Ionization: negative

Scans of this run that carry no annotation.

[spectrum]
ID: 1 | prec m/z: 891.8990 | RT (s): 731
#,m/z,INTENSITY
1,96.9598,100

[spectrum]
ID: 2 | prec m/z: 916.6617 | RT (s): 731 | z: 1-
#,m/z,INTENSITY
1,916.6589,100
2,916.7834,3
3,917.0658,2

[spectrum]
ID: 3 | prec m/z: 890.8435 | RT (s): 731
#,m/z,INTENSITY
1,96.9597,100
2,241.0027,30
3,888.4554,28
4,888.5268,25
5,888.5931,33
6,888.8817,29
7,889.1432,31
8,889.2974,32

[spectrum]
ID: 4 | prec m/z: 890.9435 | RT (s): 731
#,m/z,INTENSITY
1,96.9598,100
2,241.0022,36

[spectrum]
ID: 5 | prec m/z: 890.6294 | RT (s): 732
#,m/z,INTENSITY
1,96.9597,2
2,241.0028,1
3,888.0597,1
4,888.3249,1
5,888.4495,1
6,888.5349,1
7,888.6946,1
8,888.7496,1
9,888.9788,1
10,890.6315,100

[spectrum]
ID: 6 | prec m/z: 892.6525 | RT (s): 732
#,m/z,INTENSITY
1,96.9595,100
2,891.1474,46

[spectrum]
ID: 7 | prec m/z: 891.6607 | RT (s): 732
#,m/z,INTENSITY
1,96.9599,100
2,241.0024,24
3,889.8965,22
4,890.1483,24

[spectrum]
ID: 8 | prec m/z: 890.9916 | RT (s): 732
#,m/z,INTENSITY
1,96.9597,8
2,241.0027,2
3,889.2735,3
4,890.9903,100

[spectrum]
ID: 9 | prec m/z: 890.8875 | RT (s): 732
#,m/z,INTENSITY
1,96.9598,100
2,241.0028,38
3,888.6249,23
4,888.9655,28
5,889.0481,21
6,889.1067,23
7,889.2298,33
8,889.3209,38

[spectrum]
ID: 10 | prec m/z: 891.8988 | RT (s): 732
#,m/z,INTENSITY
1,96.9597,100

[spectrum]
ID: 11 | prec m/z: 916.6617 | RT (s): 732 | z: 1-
#,m/z,INTENSITY
1,916.6589,100
2,916.7834,3
3,917.1014,1

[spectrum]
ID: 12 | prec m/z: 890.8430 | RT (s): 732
#,m/z,INTENSITY
1,96.9598,100

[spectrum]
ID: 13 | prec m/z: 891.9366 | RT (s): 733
#,m/z,INTENSITY
1,96.9599,7
2,890.4218,3
3,891.9398,100

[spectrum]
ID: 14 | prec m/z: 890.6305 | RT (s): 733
#,m/z,INTENSITY
1,96.9600,2
2,241.0037,1
3,888.1647,1
4,888.2296,1
5,888.5333,1
6,888.8105,1
7,888.9565,1
8,890.6325,100

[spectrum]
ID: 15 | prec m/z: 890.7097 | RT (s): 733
#,m/z,INTENSITY
1,96.9597,2
2,241.0026,1
3,889.0107,1
4,889.1685,1
5,890.7108,100

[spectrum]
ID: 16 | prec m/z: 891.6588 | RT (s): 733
#,m/z,INTENSITY
1,96.9597,100
2,241.0021,25
3,890.0367,29
4,890.1201,20

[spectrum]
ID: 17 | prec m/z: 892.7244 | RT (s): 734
#,m/z,INTENSITY
1,96.9598,100

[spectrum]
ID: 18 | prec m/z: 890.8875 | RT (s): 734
#,m/z,INTENSITY
1,96.9597,5
2,241.0030,1
3,889.0748,1
4,889.2066,1
5,889.3237,1
6,890.8978,100

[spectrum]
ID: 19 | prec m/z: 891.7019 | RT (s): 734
#,m/z,INTENSITY
1,96.9596,100
2,241.0025,26
3,889.5619,21
4,890.0174,22
5,890.1798,31

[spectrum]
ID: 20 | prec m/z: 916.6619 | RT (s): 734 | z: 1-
#,m/z,INTENSITY
1,916.6591,100
2,916.7837,3
3,917.0603,1

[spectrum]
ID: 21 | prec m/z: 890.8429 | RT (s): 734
#,m/z,INTENSITY
1,96.9597,100

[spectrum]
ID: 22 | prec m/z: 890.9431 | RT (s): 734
#,m/z,INTENSITY
1,96.9598,4
2,889.3098,2
3,890.9332,100

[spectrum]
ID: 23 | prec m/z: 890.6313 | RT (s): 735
#,m/z,INTENSITY
1,96.9597,3
2,890.6181,100

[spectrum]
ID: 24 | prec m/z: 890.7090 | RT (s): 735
#,m/z,INTENSITY
1,96.9597,1
2,889.0522,1
3,890.7103,100

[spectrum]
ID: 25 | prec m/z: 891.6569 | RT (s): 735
#,m/z,INTENSITY
1,96.9597,100
2,241.0025,31
3,889.7755,20
4,889.8490,27
5,890.1164,17

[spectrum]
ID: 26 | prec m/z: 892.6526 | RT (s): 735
#,m/z,INTENSITY
1,96.9598,100
2,241.0028,18
3,891.1464,20

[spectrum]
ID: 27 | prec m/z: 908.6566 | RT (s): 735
#,m/z,INTENSITY
1,907.6411,4
2,908.6540,100
3,908.7781,3
4,908.9498,1
5,909.0568,1

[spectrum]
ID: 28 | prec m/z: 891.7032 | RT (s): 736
#,m/z,INTENSITY
1,96.9598,100
2,241.0021,23
3,889.9566,25

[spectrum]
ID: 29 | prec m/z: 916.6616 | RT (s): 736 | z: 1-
#,m/z,INTENSITY
1,916.6591,100
2,916.7831,2
3,916.9574,1

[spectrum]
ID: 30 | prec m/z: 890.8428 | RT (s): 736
#,m/z,INTENSITY
1,96.9597,100

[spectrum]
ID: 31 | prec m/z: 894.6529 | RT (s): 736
#,m/z,INTENSITY
1,893.6488,100
2,893.7728,3
3,894.0535,1
4,894.2844,1
5,894.4231,1
6,894.6499,76
7,894.8056,1
8,894.9790,1

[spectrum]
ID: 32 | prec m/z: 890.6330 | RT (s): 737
#,m/z,INTENSITY
1,96.9597,3
2,890.6208,100

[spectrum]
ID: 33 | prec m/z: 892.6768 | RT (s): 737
#,m/z,INTENSITY
1,96.9596,3
2,890.3616,1
3,892.6885,100

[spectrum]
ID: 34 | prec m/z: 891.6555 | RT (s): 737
#,m/z,INTENSITY
1,96.9598,100
2,241.0028,30
3,890.0148,29
4,890.1198,21

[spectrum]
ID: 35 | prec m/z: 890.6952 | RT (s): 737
#,m/z,INTENSITY
1,96.9599,100

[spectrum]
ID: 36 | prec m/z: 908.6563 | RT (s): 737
#,m/z,INTENSITY
1,907.6414,4
2,908.6541,100
3,908.7785,4
4,908.9503,1
5,909.0564,1
6,909.1249,1

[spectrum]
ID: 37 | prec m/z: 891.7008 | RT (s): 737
#,m/z,INTENSITY
1,96.9597,100
2,241.0030,25
3,890.0450,33

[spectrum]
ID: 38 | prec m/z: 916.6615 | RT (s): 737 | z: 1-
#,m/z,INTENSITY
1,916.6588,100
2,916.8151,2
3,917.0722,1

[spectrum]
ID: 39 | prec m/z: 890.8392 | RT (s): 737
#,m/z,INTENSITY
1,96.9597,100

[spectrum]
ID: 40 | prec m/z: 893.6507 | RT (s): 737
#,m/z,INTENSITY
1,96.9598,1
2,893.6495,100

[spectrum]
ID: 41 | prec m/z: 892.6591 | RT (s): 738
#,m/z,INTENSITY
1,96.9596,100
2,890.6426,97
3,891.0684,34

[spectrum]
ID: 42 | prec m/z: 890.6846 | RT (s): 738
#,m/z,INTENSITY
1,96.9599,100
2,889.1618,51

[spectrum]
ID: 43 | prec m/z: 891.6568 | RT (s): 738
#,m/z,INTENSITY
1,96.9596,100
2,241.0027,27
3,889.6714,20
4,889.9713,20

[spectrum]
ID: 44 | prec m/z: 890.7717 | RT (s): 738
#,m/z,INTENSITY
1,96.9598,100

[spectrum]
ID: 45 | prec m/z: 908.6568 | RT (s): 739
#,m/z,INTENSITY
1,907.6409,4
2,908.5321,1
3,908.6548,100
4,908.7796,6
5,908.8141,3
6,908.8454,3
7,908.8806,3
8,908.9506,2
9,908.9881,1
10,909.0539,1

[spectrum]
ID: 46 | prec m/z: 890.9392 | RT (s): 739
#,m/z,INTENSITY
1,96.9597,3
2,889.2225,1
3,890.9356,100

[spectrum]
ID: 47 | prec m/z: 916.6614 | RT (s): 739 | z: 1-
#,m/z,INTENSITY
1,916.6585,100
2,916.7821,1
3,916.8144,1
4,916.8530,1
5,916.8878,1
6,916.9188,1
7,916.9577,1
8,917.0738,1

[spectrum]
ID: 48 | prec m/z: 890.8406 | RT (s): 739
#,m/z,INTENSITY
1,96.9597,5
2,890.8339,100

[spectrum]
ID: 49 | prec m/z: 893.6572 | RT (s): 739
#,m/z,INTENSITY
1,96.9594,1
2,893.6491,100

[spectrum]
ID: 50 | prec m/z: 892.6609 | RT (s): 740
#,m/z,INTENSITY
1,96.9597,100

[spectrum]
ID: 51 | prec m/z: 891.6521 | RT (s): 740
#,m/z,INTENSITY
1,96.9598,100
2,889.8424,22
3,890.0887,24

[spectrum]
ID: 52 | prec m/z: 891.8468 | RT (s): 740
#,m/z,INTENSITY
1,96.9595,8
2,891.8403,100

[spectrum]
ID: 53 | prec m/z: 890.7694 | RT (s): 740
#,m/z,INTENSITY
1,96.9597,100

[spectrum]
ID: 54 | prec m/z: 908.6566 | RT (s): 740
#,m/z,INTENSITY
1,907.6412,6
2,908.4609,1
3,908.5108,1
4,908.5663,1
5,908.6650,100
6,908.7804,11
7,908.8381,17
8,909.1239,2

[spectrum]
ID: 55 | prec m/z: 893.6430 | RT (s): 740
#,m/z,INTENSITY
1,892.5258,1
2,892.6357,52
3,892.7736,7
4,892.8349,5
5,892.9440,2
6,893.0497,1
7,893.1497,1
8,893.2468,1
9,893.3195,1
10,893.3885,1
11,893.4619,1
12,893.5262,1
13,893.6492,100
14,893.7731,4
15,894.0509,1
16,894.1198,1

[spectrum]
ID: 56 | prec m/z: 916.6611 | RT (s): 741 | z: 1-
#,m/z,INTENSITY
1,916.6585,100
2,916.7820,1
3,916.8159,1
4,916.8520,1
5,916.8880,1
6,916.9928,1

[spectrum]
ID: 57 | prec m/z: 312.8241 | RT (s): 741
#,m/z,INTENSITY
1,126.9047,100
2,255.2340,4

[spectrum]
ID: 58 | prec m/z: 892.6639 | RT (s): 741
#,m/z,INTENSITY
1,96.9595,100
2,890.6393,90

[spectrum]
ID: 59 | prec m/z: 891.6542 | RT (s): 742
#,m/z,INTENSITY
1,96.9596,100
2,889.9309,25
3,890.1314,26

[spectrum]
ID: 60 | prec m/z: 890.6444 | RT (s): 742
#,m/z,INTENSITY
1,96.9595,2
2,890.6477,100

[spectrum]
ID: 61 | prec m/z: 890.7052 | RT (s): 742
#,m/z,INTENSITY
1,96.9598,1
2,890.7176,100

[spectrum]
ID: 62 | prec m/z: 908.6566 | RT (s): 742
#,m/z,INTENSITY
1,907.6416,4
2,908.3879,1
3,908.5113,1
4,908.5747,1
5,908.6654,100
6,908.7805,11
7,908.8386,18
8,909.0582,3
9,909.1242,2

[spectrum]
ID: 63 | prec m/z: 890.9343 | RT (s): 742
#,m/z,INTENSITY
1,96.9595,4
2,890.9401,100
